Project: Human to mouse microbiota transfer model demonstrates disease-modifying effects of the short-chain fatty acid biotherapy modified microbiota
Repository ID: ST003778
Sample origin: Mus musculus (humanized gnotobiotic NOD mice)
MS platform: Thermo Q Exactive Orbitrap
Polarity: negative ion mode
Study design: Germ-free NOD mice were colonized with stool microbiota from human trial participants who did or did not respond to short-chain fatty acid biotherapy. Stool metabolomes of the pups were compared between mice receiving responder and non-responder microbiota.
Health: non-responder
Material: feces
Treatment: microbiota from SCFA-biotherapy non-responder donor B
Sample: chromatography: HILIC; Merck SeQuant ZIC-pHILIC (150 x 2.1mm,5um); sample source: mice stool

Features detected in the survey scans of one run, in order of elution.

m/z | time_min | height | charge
289.1403 | 15.53 | 4.4e5 | -
208.0284 | 15.53 | 4.2e5 | -
433.1567 | 15.53 | 3.5e5 | -
330.1438 | 15.53 | 2.8e5 | -
492.2688 | 15.53 | 2.6e5 | -
90.9712 | 15.54 | 1.5e6 | -
357.1044 | 15.54 | 9.1e5 | -
242.0781 | 15.54 | 7.3e5 | -
165.0555 | 15.54 | 4.0e5 | -
203.1036 | 15.54 | 3.6e5 | -
215.1036 | 15.54 | 3.0e5 | -
419.1303 | 15.56 | 2.2e6 | 1
300.0842 | 15.56 | 1.6e6 | -
189.0515 | 15.56 | 7.9e5 | -
337.0936 | 15.56 | 6.0e5 | 1
250.0931 | 15.56 | 5.5e5 | -
159.0536 | 15.56 | 4.4e5 | -
252.0543 | 15.57 | 7.5e5 | -
272.0772 | 15.57 | 7.2e5 | -
303.1196 | 15.57 | 3.4e5 | -
306.0823 | 15.57 | 2.6e5 | -
182.0127 | 15.59 | 2.1e6 | -
281.1254 | 15.59 | 1.2e6 | 1
270.1207 | 15.59 | 6.9e5 | -
366.0494 | 15.59 | 6.0e5 | -
117.0103 | 15.59 | 4.9e5 | -
210.0076 | 15.59 | 3.2e5 | -
176.0563 | 15.59 | 3.1e5 | -
399.0455 | 15.59 | 3.0e5 | -
361.1232 | 15.60 | 3.4e5 | -
264.0513 | 15.60 | 3.3e5 | -
236.0774 | 15.62 | 9.0e5 | -
273.1451 | 15.62 | 5.5e5 | -
279.1073 | 15.62 | 4.7e5 | -
365.1554 | 15.62 | 3.8e5 | -
207.0158 | 15.65 | 1.0e6 | -
171.0410 | 15.65 | 8.5e5 | -
117.0278 | 15.65 | 7.0e5 | -
99.0086 | 15.65 | 6.8e5 | -
154.9751 | 15.65 | 3.2e5 | -
178.0720 | 15.65 | 2.8e5 | -
389.0717 | 15.65 | 2.8e5 | -
285.1203 | 15.66 | 1.4e6 | -
117.0065 | 15.66 | 6.5e5 | -
148.0613 | 15.66 | 4.1e5 | -
117.0353 | 15.66 | 4.1e5 | -
450.1992 | 15.66 | 3.4e5 | -
195.0409 | 15.68 | 2.1e6 | 1
317.1469 | 15.68 | 7.4e5 | 1
139.0011 | 15.68 | 3.7e5 | -
468.1496 | 15.68 | 3.4e5 | -
203.0671 | 15.69 | 1.4e6 | -
373.0917 | 15.69 | 4.1e5 | -
229.0825 | 15.69 | 3.3e5 | -
471.0848 | 15.69 | 3.3e5 | -
251.0558 | 15.72 | 7.0e5 | -
222.0772 | 15.72 | 4.7e5 | -
346.1148 | 15.72 | 3.2e5 | -
389.1262 | 15.72 | 3.1e5 | -
167.0348 | 15.74 | 9.3e5 | -
346.0555 | 15.74 | 7.3e5 | 1
210.0518 | 15.74 | 6.9e5 | -
359.1652 | 15.74 | 5.3e5 | -
536.2095 | 15.74 | 3.4e5 | -
117.0331 | 15.75 | 8.4e5 | -
443.1779 | 15.75 | 5.0e5 | 1
322.1142 | 15.75 | 4.3e5 | -
173.0341 | 15.75 | 3.2e5 | -
295.0668 | 15.75 | 2.8e5 | -
448.1126 | 15.75 | 2.7e5 | -
162.0771 | 15.75 | 2.5e5 | -
154.0509 | 15.77 | 9.5e5 | -
163.0399 | 15.77 | 6.1e5 | -
277.0690 | 15.77 | 3.5e5 | -
204.9811 | 15.77 | 3.5e5 | -
111.0086 | 15.78 | 2.3e6 | 1
271.0458 | 15.78 | 2.0e6 | 1
154.9984 | 15.78 | 1.4e6 | -
369.1659 | 15.78 | 5.8e5 | -
198.0406 | 15.78 | 5.3e5 | -
194.9905 | 15.78 | 4.6e5 | -
241.0927 | 15.80 | 1.9e6 | -
313.1400 | 15.80 | 7.3e5 | -
322.0774 | 15.80 | 5.2e5 | -
321.1311 | 15.80 | 4.9e5 | -
181.0505 | 15.82 | 4.7e5 | -
134.0470 | 15.82 | 4.6e5 | -
266.0884 | 15.82 | 3.8e5 | -
210.9650 | 15.82 | 3.4e5 | -
210.9917 | 15.83 | 2.3e6 | 1
223.0280 | 15.83 | 1.6e6 | 1
305.0876 | 15.83 | 1.4e6 | 1
296.0884 | 15.83 | 9.5e5 | -
343.0892 | 15.83 | 5.3e5 | -
303.1321 | 15.83 | 3.4e5 | -
405.1144 | 15.85 | 1.1e6 | 1
232.0459 | 15.85 | 5.4e5 | -
367.0872 | 15.85 | 3.8e5 | -
212.0442 | 15.86 | 6.9e5 | -
286.0681 | 15.88 | 2.2e6 | -
